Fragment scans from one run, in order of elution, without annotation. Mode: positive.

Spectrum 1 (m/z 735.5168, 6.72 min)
125.0000 880
184.0729 10000
184.9621 499
185.0753 4008
497.3424 514
733.2293 1483

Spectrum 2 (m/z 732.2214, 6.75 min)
184.0726 10000
185.0750 495
590.5180 437

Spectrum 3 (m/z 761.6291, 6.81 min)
86.0971 450
124.9997 1010
184.0723 10000
184.8564 585
184.9609 644
185.0745 3964
496.3400 408
497.3429 523
759.1617 2240

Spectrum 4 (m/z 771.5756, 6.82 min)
184.0726 2205
262.2524 787
263.2559 571
572.5400 494
573.5435 2533
590.5497 521
591.5534 2909
599.5027 593
630.5460 528
723.4954 937
753.6051 10000
760.5834 6864
761.5901 756

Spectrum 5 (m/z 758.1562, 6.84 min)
184.0724 10000
740.6079 483
755.6094 493

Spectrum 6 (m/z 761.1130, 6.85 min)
86.0969 484
124.9991 1042
184.0718 10000
185.0737 758
758.1588 487

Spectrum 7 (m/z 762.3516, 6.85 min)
124.9988 524
184.0720 10000
185.0749 3992
186.0765 1492
760.1558 644

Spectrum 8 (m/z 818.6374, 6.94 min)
184.0729 1333
633.5784 1478
677.5485 2366
760.5844 10000

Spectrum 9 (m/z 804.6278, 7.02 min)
184.0723 6191
220.1771 681
252.2701 663
262.2503 1091
264.2698 3749
266.2811 511
389.2916 618
390.2803 2026
391.2782 495
413.2985 594
415.3120 1063
416.3018 1022
417.3186 597
596.6025 510
604.5357 2067
605.5402 5515
605.5734 1716
612.5381 516
612.5870 797
619.5671 10000
621.4703 1092
624.5386 611
624.5689 8664
626.5834 1231
642.5778 4570
661.5415 859
663.5641 1236
689.6456 1730
745.4770 513
745.5415 684
745.5790 570
746.5557 1824
786.5701 702
786.6287 1497
786.6656 585

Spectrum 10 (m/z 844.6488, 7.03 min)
659.5965 10000
786.6013 2822

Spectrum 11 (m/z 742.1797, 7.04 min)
264.2687 1873
278.2806 598
532.5253 414
550.5537 1915
562.5610 3806
580.5656 624
580.5834 480
601.5287 1827
603.5336 930
627.5219 1326
627.5417 1610
724.6100 10000

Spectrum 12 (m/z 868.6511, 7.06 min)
184.0728 893
683.5953 5361
810.6013 10000

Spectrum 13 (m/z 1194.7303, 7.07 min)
289.1519 458
937.1092 598
1050.2002 489
1087.3307 548
1120.3591 2482
1120.6951 989
1123.7286 500
1139.3704 490
1173.2651 748
1177.6995 705
1183.3859 10000
1183.7196 3267
1184.0533 952
1189.0590 1372
1189.4003 504
1194.7374 750

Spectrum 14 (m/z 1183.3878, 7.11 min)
289.1480 631
402.2323 210
588.3141 328
614.3301 455
713.3920 323
831.0237 355
887.5741 545
937.1075 950
937.6163 207
993.6551 967
1014.5488 338
1050.1865 956
1087.3339 1199
1113.6304 213
1120.3511 5063
1120.6990 1304
1123.7214 928
1139.3629 578
1139.7001 208
1173.2581 1205
1173.7543 295
1177.3771 216
1177.7103 1113
1178.0435 355
1183.3838 10000

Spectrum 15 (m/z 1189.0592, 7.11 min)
289.1511 508
937.1089 661
993.6573 428
1050.1836 623
1087.3312 748
1120.3602 3015
1120.6935 891
1123.7279 573
1139.3757 526
1173.2554 836
1177.7139 942
1183.3824 10000
1183.7179 3196
1184.0526 539
1189.0581 1229

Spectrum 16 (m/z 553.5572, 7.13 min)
252.2684 516
253.2720 452
264.2686 4565
265.2719 4685
282.2784 649
283.2819 709
517.5171 1454
535.5278 10000

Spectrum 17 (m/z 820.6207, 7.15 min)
184.0729 1066
633.5815 161
634.5865 210
635.5845 1075
679.5676 3325
762.5932 408
820.6116 10000

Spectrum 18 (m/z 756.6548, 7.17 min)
184.0719 460
264.2686 1353
265.2715 892
282.2792 446
574.5597 415
575.5635 851
576.5693 8234
578.5787 474
594.5820 10000
615.5465 665
738.6213 940

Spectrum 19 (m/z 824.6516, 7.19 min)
184.0721 4649
626.5790 1118
644.5962 6922
662.6052 10000
789.6514 969
806.6519 2859
807.6623 689

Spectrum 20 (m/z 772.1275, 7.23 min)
184.0726 1425
264.2686 1343
562.5526 635
574.5549 3167
592.5663 3569
610.5773 465
754.6176 10000

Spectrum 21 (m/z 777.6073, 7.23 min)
294.3156 416
307.2991 483
308.3016 428
385.2739 8887
386.2781 10000
392.2935 5838
393.2963 4939
508.2794 715
509.2859 978
635.5411 491
636.5445 5745
759.5490 951

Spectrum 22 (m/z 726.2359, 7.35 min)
337.2747 4832
339.2859 10000
388.2655 3488
390.2767 4253
462.3114 412
585.5293 5154
587.5319 464
708.5299 764

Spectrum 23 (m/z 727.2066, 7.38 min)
337.2719 477
338.2830 1434
339.2925 10000
340.2842 479
389.2863 684
390.2602 542
390.2832 4050
444.2878 1187
462.2929 1676
586.5342 839
587.5316 4690
710.5461 1385

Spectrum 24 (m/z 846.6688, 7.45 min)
184.0721 1053
661.6029 998
788.6139 10000
846.6611 2947

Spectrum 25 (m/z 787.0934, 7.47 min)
184.0730 10000
185.0758 658
264.2686 787
588.5703 1334
589.5773 419
606.5800 1687
607.5843 502
768.6336 4100
769.6390 1662

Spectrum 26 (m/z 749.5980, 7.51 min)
606.5522 2563
607.5535 2854
608.5593 10000

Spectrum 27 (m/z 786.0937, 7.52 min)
184.0728 10000
588.5736 615
605.5996 628
606.5765 708
623.6186 411
767.6427 1462
768.6382 2214

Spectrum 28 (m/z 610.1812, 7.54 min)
147.0632 162
221.0855 684
264.2693 244
266.9991 547
281.0503 786
311.2569 1407
313.2680 262
326.9627 171
337.2801 217
339.2891 1647
355.0691 3833
400.9816 390
415.0325 331
489.0579 196
575.5027 2961
577.1185 169
593.5222 242
610.1817 10000

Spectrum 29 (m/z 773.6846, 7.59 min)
184.0731 8732
631.5623 877
632.5685 10000
755.6409 622

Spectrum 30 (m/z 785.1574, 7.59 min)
184.0729 1835
284.2932 617
604.6022 7553
605.6070 1471
622.6133 10000
623.6101 3185
766.6469 801

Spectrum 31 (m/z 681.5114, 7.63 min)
495.2661 555
496.2699 1166
551.3273 495
552.3324 1741
607.3902 424
608.3949 2886
664.4570 10000

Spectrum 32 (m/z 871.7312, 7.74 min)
184.0728 1281
686.6185 1361
813.6783 10000

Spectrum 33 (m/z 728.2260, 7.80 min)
339.2896 10000
390.2766 4412
390.3109 604
392.2894 606
462.3016 822
587.5260 1576
587.5493 2065

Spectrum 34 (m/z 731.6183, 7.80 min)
265.2527 475
294.3153 665
295.3185 673
307.2999 976
308.3015 1312
339.2888 10000
340.2924 9780
392.2920 9277
393.2957 9082
462.2985 1206
463.3017 1638
467.3313 501
572.5475 408
589.5554 989
590.5574 8887
713.5667 1691
729.2355 565

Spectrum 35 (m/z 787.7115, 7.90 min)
184.0729 10000
607.6114 611
769.6611 3741
785.1536 655

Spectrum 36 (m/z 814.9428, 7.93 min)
124.9999 701
184.0728 10000
185.0754 3772
634.6174 665
796.6741 4059
812.0883 930

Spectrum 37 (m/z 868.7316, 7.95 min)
59.0633 282
264.2677 258
612.6074 277
630.6166 1208
648.6273 207
792.6697 2866
810.6812 861
868.7311 10000

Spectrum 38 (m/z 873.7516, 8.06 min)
184.0719 1375
688.6304 3408
815.6958 10000

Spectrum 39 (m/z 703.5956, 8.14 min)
59.0631 10000
184.0728 5722
313.2671 2201
314.2840 2315
339.2856 7330
340.2919 7424
340.3175 688
364.2665 2779
365.2655 3089
390.2729 1228
390.2931 983
391.2522 984
419.2401 1019
420.2529 1274
463.2868 535
463.3126 803
562.5026 885
562.5309 5538
605.5472 2754
685.5496 1303

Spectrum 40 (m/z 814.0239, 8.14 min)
184.0730 10000
632.6321 703
633.6357 3627
650.6404 1092
651.6461 5633
795.6763 1150

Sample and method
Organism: Mus musculus
Study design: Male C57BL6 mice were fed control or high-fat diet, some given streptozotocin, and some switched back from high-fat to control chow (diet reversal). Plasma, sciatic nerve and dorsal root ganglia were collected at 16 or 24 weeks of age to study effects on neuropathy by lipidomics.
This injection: strain: C57BL/6; time: 16 weeks of age; treatment: control diet; material: sciatic nerve
Dataset: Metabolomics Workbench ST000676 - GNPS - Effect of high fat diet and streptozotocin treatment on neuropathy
